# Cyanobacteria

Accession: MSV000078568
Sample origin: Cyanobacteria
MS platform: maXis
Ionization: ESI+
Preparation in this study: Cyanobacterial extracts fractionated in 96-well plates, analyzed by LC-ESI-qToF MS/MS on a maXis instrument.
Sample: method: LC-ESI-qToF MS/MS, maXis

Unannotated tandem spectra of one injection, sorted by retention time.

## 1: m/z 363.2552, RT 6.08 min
363.250   100
234.144   14
352.654   12
361.232   12
274.172   9
146.991   8
159.123   8
187.104   8
343.652   8
344.152   8
269.186   8
286.165   8
290.111   7
126.089   7
215.132   7
148.103   7
183.077   7
279.085   7
354.159   7
165.041   7
194.102   7
215.176   6
221.131   6
238.169   6
191.138   6
265.126   6
297.139   6
129.122   6

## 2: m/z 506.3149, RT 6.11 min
506.308   100
504.272   50
391.249   32
488.297   31
177.158   14
443.985   9
503.318   9
349.225   9
503.391   8
274.103   8
414.680   8
432.154   8
375.187   8
503.353   8
467.311   8
303.146   7
381.178   7
257.051   7
316.178   7
466.120   7
153.028   7
217.124   7
185.130   7
379.207   7
103.038   7
147.119   7
204.148   7
167.037   7

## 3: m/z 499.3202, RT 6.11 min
306.132   100
301.150   99
260.127   50
209.077   44
204.094   37
93.071   35
332.217   32
457.246   32
311.660   31
371.169   31
469.245   30
417.274   29
109.099   28
152.016   27
116.074   27
220.094   27
466.283   27
481.185   27
395.339   26
200.935   26
181.050   25
268.984   25
476.051   25
205.190   24
302.147   24
497.328   24
314.157   24
357.212   24

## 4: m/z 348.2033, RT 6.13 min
348.199   100
302.184   10
330.195   9
248.148   9
213.171   8
166.063   8
331.191   8
121.102   7
139.046   7
206.061   7
295.201   7
119.084   7
147.078   7
139.030   6
220.120   6
194.105   6
179.077   6
186.087   6
234.137   6
105.067   6
206.112   6
147.121   6
127.043   6
207.067   6
268.126   6
178.072   6
263.108   6
335.056   6

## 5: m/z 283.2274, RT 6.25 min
283.224   100
160.055   6
246.113   6
184.116   6
195.060   6
193.158   6
226.212   6
270.946   6
239.119   6
134.097   5
149.056   5
211.067   5
115.081   5
281.210   5
135.120   5
244.937   5
281.127   5
103.075   5
117.071   5
265.183   4
216.005   4
268.308   4
167.080   4
219.170   4
163.146   3

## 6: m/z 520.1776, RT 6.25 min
286.105   100
226.094   51
517.319   50
107.050   42
278.135   41
319.170   40
205.073   34
498.496   33
171.118   33
309.031   30
308.153   29
121.067   28
371.169   27
472.800   27
442.066   26
98.060   26
274.891   26
448.015   26
453.284   26
486.276   26
488.824   26
155.101   25
471.312   25
357.200   25
518.140   25
263.134   24
349.166   24
361.191   24

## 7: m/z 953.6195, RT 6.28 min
488.297   100
489.300   45
490.300   12
317.216   8
625.144   7
298.170   7
756.956   6
483.090   6
483.328   6
288.926   6
613.864   5
353.183   5
487.317   5
815.442   5
204.139   5
484.207   5
488.373   5
492.228   5
233.116   5
288.097   5
491.332   5
874.414   5
552.152   5
644.939   5
430.146   5
487.677   5
628.382   5
670.181   5

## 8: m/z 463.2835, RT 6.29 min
286.166   100
268.154   64
240.161   22
163.147   17
420.317   15
279.218   14
116.071   13
461.296   13
267.165   13
171.105   12
325.174   11
397.233   10
131.083   9
360.665   9
385.161   9
400.232   9
97.065   9
121.062   9
400.039   9
121.100   9
365.208   8
325.227   8
461.739   8
281.180   8
315.283   8
269.156   8
285.176   8
461.209   8

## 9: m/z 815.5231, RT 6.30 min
488.298   100
489.301   29
350.350   10
419.191   10
541.124   10
162.091   9
342.147   9
510.917   8
427.982   8
488.130   8
550.269   8
723.895   8
458.324   8
487.306   8
318.206   8
483.524   8
226.952   7
358.220   7
515.914   7
705.385   7
813.494   7
373.185   7
777.502   7
419.126   7
302.108   7
475.175   7
525.209   7
797.059   7

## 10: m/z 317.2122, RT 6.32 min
315.227   100
301.221   91
283.203   81
139.115   80
159.079   80
169.106   79
137.138   77
145.098   77
173.132   77
131.082   75
151.110   74
278.902   71
315.182   70
105.087   69
109.064   67
129.056   67
161.095   67
207.099   67
162.102   65
175.146   65
119.082   64
205.123   64
166.076   63
188.115   63
217.157   63
309.129   63
147.080   61
167.083   61

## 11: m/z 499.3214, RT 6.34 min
499.315   100
306.132   37
301.152   22
307.130   14
302.154   8
260.125   8
204.100   6
209.079   5
303.157   5
347.231   4
371.703   4
124.072   4
418.185   4
179.111   4
190.067   3
135.104   3
232.133   3
353.205   3
290.111   3
352.185   3
164.115   3
495.590   3
495.873   3
200.930   3
116.070   3
174.031   3
182.935   3
298.173   3

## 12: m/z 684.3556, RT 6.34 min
684.347   100
355.161   13
585.309   7
252.121   7
570.286   6
134.092   5
352.171   5
266.118   4
487.739   4
216.136   3
639.312   3
232.139   3
239.107   3
356.172   3
360.197   3
207.044   3
233.177   3
456.205   3
267.081   3
559.331   3
354.128   3
527.278   3
200.085   3
295.222   3
203.171   3
533.153   3
208.123   2
452.230   2

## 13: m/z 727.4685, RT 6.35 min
479.218   100
317.209   98
301.143   88
220.936   86
416.210   86
260.076   83
557.224   82
649.106   82
135.083   80
323.156   80
501.331   80
609.931   80
436.186   77
713.805   77
262.134   75
355.292   75
490.261   74
723.419   74
535.205   71
625.129   71
662.911   71
601.266   68
705.042   68
246.070   66
307.148   66
350.216   66
488.281   65
572.279   65

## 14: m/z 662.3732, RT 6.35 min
244.131   100
419.238   51
420.243   21
245.133   18
662.367   13
209.135   9
134.101   9
106.931   8
371.162   8
363.252   8
132.079   8
184.129   8
288.696   8
374.243   8
595.055   8
429.053   7
288.152   7
531.266   7
336.125   7
419.286   7
183.115   7
303.036   7
418.340   7
517.357   7
573.398   7
305.205   7
321.198   7
373.199   7

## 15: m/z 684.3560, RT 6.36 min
684.347   100
355.163   10
352.172   9
584.290   7
569.277   5
252.125   5
585.296   4
638.306   3
570.292   3
455.233   2
353.178   2
356.168   2
266.110   2
359.217   2
273.115   2
482.667   2
364.163   2
451.202   2
549.583   2
217.157   1
361.252   1
269.059   1
219.059   1
673.168   1
354.170   1
473.225   1
134.096   1
217.107   1

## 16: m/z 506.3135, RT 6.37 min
504.271   100
506.308   83
488.297   37
489.298   28
503.343   12
391.244   11
200.103   10
292.162   10
350.722   10
359.661   10
393.194   9
221.123   9
503.950   9
504.339   8
305.174   8
403.170   8
410.258   8
319.180   8
384.103   8
235.139   8
135.102   7
326.151   7
258.195   7
409.243   7
410.867   7
459.203   7
239.108   7
380.406   7

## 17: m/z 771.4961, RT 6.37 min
771.488   100
400.816   7
180.071   7
288.229   6
245.190   6
655.201   6
113.040   6
727.708   6
117.069   6
283.203   6
230.163   6
342.220   6
501.166   6
685.374   6
119.047   5
358.183   5
609.680   5
447.220   5
430.915   5
244.132   5
370.893   5
415.240   5
489.315   5
484.163   5
678.010   5
682.823   5
288.155   5
390.802   5

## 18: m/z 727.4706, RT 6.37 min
685.832   100
314.694   98
226.950   97
647.328   93
498.821   92
639.759   92
344.038   90
392.807   88
308.101   85
190.144   82
139.072   80
449.294   80
97.059   78
307.224   78
400.174   78
175.040   77
624.338   77
368.884   75
427.196   75
527.200   75
725.441   75
519.260   73
297.188   72
351.151   72
702.397   72
519.229   70
688.352   70
240.158   68

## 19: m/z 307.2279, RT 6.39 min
307.224   100
305.170   11
305.204   7
201.170   5
214.986   5
203.100   5
251.895   5
292.271   5
237.065   5
218.102   5
244.107   5
291.263   4
305.135   4
197.131   4
245.986   4
267.091   4
105.069   4
261.085   4
289.183   4
282.825   4
149.023   3
263.047   3
175.069   3
207.010   3
278.132   3
291.166   3
276.127   3
278.036   3

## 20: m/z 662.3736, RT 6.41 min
244.133   100
419.239   61
245.136   27
420.243   10
134.097   9
184.134   6
421.203   6
422.204   5
492.777   5
163.056   3
200.142   3
573.322   3
229.112   3
330.996   3
202.120   3
284.162   3
379.188   3
297.164   3
230.139   3
581.145   3
159.103   3
210.120   3
216.132   3
245.069   3
135.102   3
421.243   3
107.084   3
503.106   2

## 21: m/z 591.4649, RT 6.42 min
307.224   100
308.227   21
348.249   5
307.287   4
325.120   4
309.234   4
446.341   4
562.914   4
449.125   3
286.155   3
446.842   3
215.112   3
317.202   3
531.743   3
174.075   3
212.145   3
469.228   3
278.178   3
589.419   3
373.208   3
392.239   3
197.128   3
372.252   3
221.952   3
101.062   3
129.065   3
414.202   3
349.252   3

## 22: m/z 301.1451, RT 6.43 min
93.067   100
283.208   88
285.218   85
201.132   82
271.146   69
257.190   68
299.249   67
249.222   66
257.067   66
183.122   65
262.115   65
119.087   63
132.093   61
280.193   58
105.087   57
135.115   57
195.130   57
161.135   56
171.086   56
223.131   56
227.132   56
237.172   55
117.075   54
157.098   54
171.116   54
175.147   54
219.074   54
263.241   54

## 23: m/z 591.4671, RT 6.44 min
307.225   100
308.229   23
348.245   8
349.248   5
309.234   4
485.331   4
588.398   4
439.351   3
438.792   3
317.216   3
385.043   3
331.162   3
398.222   3
448.244   3
524.311   3
307.728   2
311.232   2
189.979   2
566.618   2
138.020   2
233.150   2
308.282   2
318.149   2
289.224   2
188.080   2
213.047   2
341.194   2
401.214   2

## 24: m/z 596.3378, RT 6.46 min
401.200   100
363.190   91
308.225   83
307.225   82
383.192   80
311.215   73
509.274   66
568.340   61
205.076   60
501.180   54
532.313   53
312.104   52
440.198   52
403.212   51
134.106   50
170.093   50
176.106   50
317.127   50
364.189   50
593.314   50
353.149   49
329.209   48
117.052   47
148.069   47
264.146   47
333.234   47
539.246   46
245.097   45

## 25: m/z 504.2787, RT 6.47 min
488.294   100
391.245   71
502.327   56
502.279   42
489.301   32
390.106   27
259.043   27
228.111   26
278.136   25
198.052   23
301.126   23
307.230   23
250.136   21
269.193   21
350.659   21
306.873   21
490.318   21
501.131   21
169.099   20
341.139   20
359.144   20
484.347   20
269.004   20
413.194   20
440.327   20
148.086   19
501.334   19
359.661   19

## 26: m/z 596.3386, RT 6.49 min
596.331   100
363.189   8
401.198   8
273.129   5
545.800   5
463.344   5
470.224   5
372.151   5
440.168   5
477.272   4
270.171   4
273.185   4
315.191   4
365.185   4
523.268   4
218.116   4
301.119   4
497.279   4
271.156   4
594.768   4
347.172   4
156.077   4
199.095   4
462.732   4
480.945   4
243.119   4
399.211   4
256.130   4

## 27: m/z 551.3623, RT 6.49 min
324.116   100
485.317   93
186.084   88
549.374   83
394.216   80
288.155   76
380.223   70
261.149   64
326.154   63
457.864   63
548.328   63
142.119   62
498.816   62
127.035   60
239.067   60
522.276   60
297.133   59
303.145   59
425.209   59
495.169   59
200.105   58
463.391   57
193.045   56
391.262   56
211.061   55
265.074   55
269.189   55
334.212   55

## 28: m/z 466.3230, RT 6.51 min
286.164   100
268.155   48
240.159   27
287.165   14
116.070   11
181.157   9
269.157   8
241.161   7
163.150   5
171.103   5
288.171   4
463.299   3
125.093   3
107.087   3
420.310   3
448.309   2
266.194   2
135.078   2
283.201   2

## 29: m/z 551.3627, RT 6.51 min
551.355   100
485.333   12
488.292   7
385.848   7
420.243   7
173.087   6
504.255   6
371.150   6
449.335   5
329.158   5
395.244   5
505.259   5
128.011   5
367.005   5
423.329   5
548.291   5
425.203   5
156.025   5
171.061   5
221.078   5
536.789   5
271.119   5
465.244   5
201.099   5
253.141   5
388.287   5
211.064   5
227.132   5

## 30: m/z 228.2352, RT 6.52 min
228.231   100
109.100   17
175.147   13
147.082   10
184.986   9
132.033   9
198.133   9
124.059   9
147.117   9
102.099   8
207.176   8
204.973   8
193.014   8
196.095   8
213.079   8
204.051   8
149.095   8
189.108   7
193.155   7
175.098   7
141.089   7
164.975   7
226.221   7
163.939   7
183.029   7
151.148   6
158.155   5
119.087   5

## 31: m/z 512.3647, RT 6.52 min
314.193   100
283.204   15
116.069   14
315.204   13
277.193   11
305.159   11
109.101   11
107.086   10
463.348   10
161.107   10
357.836   9
302.159   9
362.391   9
268.188   9
271.129   9
351.654   9
165.128   8
263.166   8
268.163   8
372.654   8
287.169   8
316.206   8
339.189   8
417.270   8
458.311   8
125.099   8
153.129   8
169.135   8

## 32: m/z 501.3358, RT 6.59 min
364.278   100
308.151   81
499.312   81
501.331   65
278.134   56
485.348   53
351.151   52
309.149   48
399.255   48
181.080   45
350.186   44
316.220   42
370.177   42
271.120   41
287.142   41
350.156   41
415.690   40
225.112   39
426.253   39
292.147   37
366.277   37
172.119   37
303.171   37
369.289   37
262.140   36
158.060   35
193.086   35
223.080   35

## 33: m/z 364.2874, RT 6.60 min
364.282   100
193.144   45
346.271   20
222.147   18
208.131   15
194.149   12
150.088   10
164.102   9
262.179   7
192.135   6
234.158   5
136.071   5
248.162   5
223.151   5
347.275   5
234.184   4
108.041   4
178.120   4
362.224   3
362.268   3
236.163   3
140.083   3
148.047   3
180.103   3
221.191   3
237.160   3
304.258   3
110.947   2

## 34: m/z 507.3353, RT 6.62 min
507.330   100
505.278   23
504.276   22
488.301   6
200.102   5
351.166   4
278.135   4
111.039   4
147.124   3
297.243   3
243.128   3
505.099   3
153.122   3
263.195   3
133.103   3
126.067   3
391.258   3
392.295   3
477.299   3
156.076   3
217.098   3
375.176   3
172.080   3
460.803   3
298.205   3
444.178   3
325.170   3
374.140   3

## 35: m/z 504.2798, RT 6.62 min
504.276   100
502.332   20
278.133   15
501.332   14
391.242   12
309.144   12
466.705   10
195.096   10
501.006   10
381.191   9
200.097   9
476.310   9
421.229   8
155.069   8
303.171   8
488.299   8
358.209   8
256.172   8
259.107   8
181.077   7
446.215   7
458.300   7
301.040   7
364.387   7
262.137   7
291.146   7
425.836   7
145.096   7

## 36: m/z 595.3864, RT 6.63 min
595.383   100
466.323   13
400.198   12
523.624   12
192.130   12
127.072   11
133.099   11
185.092   10
352.140   10
227.061   10
386.204   10
355.292   10
552.269   9
363.183   9
294.129   9
453.802   9
261.082   8
278.142   8
356.287   8
483.237   8
494.576   8
499.292   8
592.480   8
263.141   8
355.071   8
372.256   8
475.153   8
211.125   8

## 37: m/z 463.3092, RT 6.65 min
286.165   100
268.153   76
240.158   32
116.069   25
181.160   15
287.165   12
269.156   7
153.095   5
186.151   5
283.203   4
337.173   4
125.094   4
196.076   4
448.299   4
162.089   4
335.301   4
111.083   4
149.093   4
171.097   4
422.180   4
460.334   4
156.981   4
187.080   4
190.125   4
287.244   4
293.133   4
365.280   4
254.915   4

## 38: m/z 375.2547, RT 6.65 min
375.251   100
246.157   6
297.240   6
373.109   6
172.114   6
104.997   5
355.048   5
205.981   5
289.140   5
174.107   5
291.153   5
261.168   5
358.175   5
173.139   5
185.011   5
361.214   5
373.234   5
272.173   5
135.046   4
183.908   4
263.128   4
298.239   4
250.158   4
346.875   4
301.140   4
332.050   4
372.732   4
295.164   4

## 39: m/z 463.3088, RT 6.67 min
463.303   100
286.164   63
268.154   21
181.157   18
240.158   18
116.069   9
241.158   6
364.285   5
348.694   5
252.139   5
141.060   5
293.120   4
423.362   4
224.098   4
311.187   4
460.143   4
111.080   4
278.069   4
284.108   4
117.076   4
123.083   4
265.188   4
238.831   4
163.175   4
269.158   4
214.916   4
171.102   4
237.047   4

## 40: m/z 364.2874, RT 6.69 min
234.147   100
364.282   60
235.150   18
346.272   9
347.268   5
222.148   3
262.176   3
150.087   3
164.102   2

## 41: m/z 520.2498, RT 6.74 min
520.245   100
517.316   9
518.288   7
230.066   6
316.234   6
235.143   6
308.143   5
226.081   5
345.053   5
517.216   5
517.267   5
365.143   5
451.227   5
454.052   5
141.067   5
445.252   5
233.141   4
427.080   4
455.219   4
215.146   4
518.181   4
317.223   4
335.118   4
337.140   4
455.066   4
460.213   4
301.143   4
425.338   4

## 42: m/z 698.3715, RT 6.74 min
355.161   100
612.314   85
598.314   79
657.323   79
366.179   78
656.313   78
614.322   77
355.279   76
324.166   69
488.287   64
494.832   61
364.284   56
599.321   54
306.127   52
402.231   52
262.156   51
367.177   50
465.725   50
499.323   49
315.163   48
403.106   48
450.196   48
333.197   47
626.194   47
375.250   46
436.289   46
665.803   46
385.187   45

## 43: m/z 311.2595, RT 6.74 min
311.257   100
107.088   10
115.051   9
123.125   8
207.119   8
233.156   8
257.102   8
296.224   8
309.160   7
199.142   7
252.123   7
277.216   7
309.234   7
111.114   6
271.195   6
279.228   6
309.129   6
281.227   6
309.188   4

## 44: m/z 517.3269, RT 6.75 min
366.685   100
360.110   97
477.311   85
452.513   81
451.650   79
498.496   79
331.160   78
423.694   78
205.030   76
132.988   75
222.186   75
278.134   75
166.990   73
308.145   73
503.293   72
211.096   70
353.991   69
436.901   67
437.200   67
149.132   66
324.191   66
371.039   63
447.190   63
469.215   63
93.065   61
190.160   61
283.206   61
331.216   60

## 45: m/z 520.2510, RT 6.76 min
520.244   100
518.328   5
517.264   4
278.133   3
445.118   3
181.087   2
498.518   2
322.827   2
390.687   2
157.100   2
311.173   2
164.993   2
211.053   2
308.153   2
454.972   2
460.307   2
518.276   2
403.189   2
406.216   2
432.233   2
516.601   2
158.032   2
203.071   2
480.172   2
512.209   2
370.272   2
426.250   2
253.154   2

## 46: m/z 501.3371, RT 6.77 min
308.146   100
303.167   49
278.137   39
262.139   24
309.151   20
466.229   15
468.231   15
467.237   14
193.083   12
304.173   11
194.187   11
321.175   10
469.235   10
260.059   10
459.189   9
275.170   8
153.085   7
213.044   7
184.035   7
292.152   7
137.063   7
426.944   7
135.113   7
311.253   7
163.147   7
186.025   7
206.118   7
224.122   7

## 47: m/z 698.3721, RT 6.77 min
698.362   100
355.166   11
598.305   10
657.321   8
355.282   8
366.186   6
656.316   6
569.275   5
346.284   4
613.324   4
512.279   4
333.211   4
612.321   4
324.140   4
541.740   4
283.220   4
205.946   4
488.299   4
270.131   3
454.119   3
170.996   3
611.430   3
649.156   3
266.132   3
252.119   3
277.146   3
438.208   3
173.131   3

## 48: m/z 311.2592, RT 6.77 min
311.256   100
309.243   13
171.110   8
209.085   7
135.115   7
109.099   7
123.081   7
155.032   7
161.092   7
256.115   7
271.155   6
118.919   6
264.158   6
309.129   6
165.167   5
200.113   5
199.041   5
215.035   5
174.015   5

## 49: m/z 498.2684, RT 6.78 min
303.166   100
308.146   97
466.235   90
467.235   47
468.229   35
262.137   31
193.079   23
194.188   23
469.237   22
226.949   21
495.580   20
155.025   20
95.084   20
183.018   19
304.172   17
147.043   15
440.214   14
118.068   13
358.175   13
352.827   13
121.102   12
148.052   12
115.994   12
211.091   12
119.048   12
147.121   12
260.129   12
322.023   12

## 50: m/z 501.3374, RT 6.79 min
308.148   100
303.167   97
278.134   66
466.232   37
467.234   36
468.230   35
309.148   23
469.238   22
304.174   22
194.186   16
260.068   15
211.093   14
262.140   14
279.140   13
147.044   13
458.291   12
146.058   12
201.053   12
499.265   12
370.236   11
275.170   11
193.084   11
378.213   11
499.315   11
165.894   10
408.202   10
290.134   10
490.309   10

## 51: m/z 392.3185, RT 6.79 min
325.230   100
167.039   90
207.999   50
291.121   43
326.235   43
374.297   43
241.066   40
284.209   40
361.653   39
373.793   39
390.243   37
347.257   36
331.173   35
311.253   34
390.353   34
222.082   33
266.161   33
153.051   33
189.160   33
295.187   33
307.225   33
347.212   33
237.061   32
313.163   32
354.163   32
170.107   31
390.295   31
297.239   30
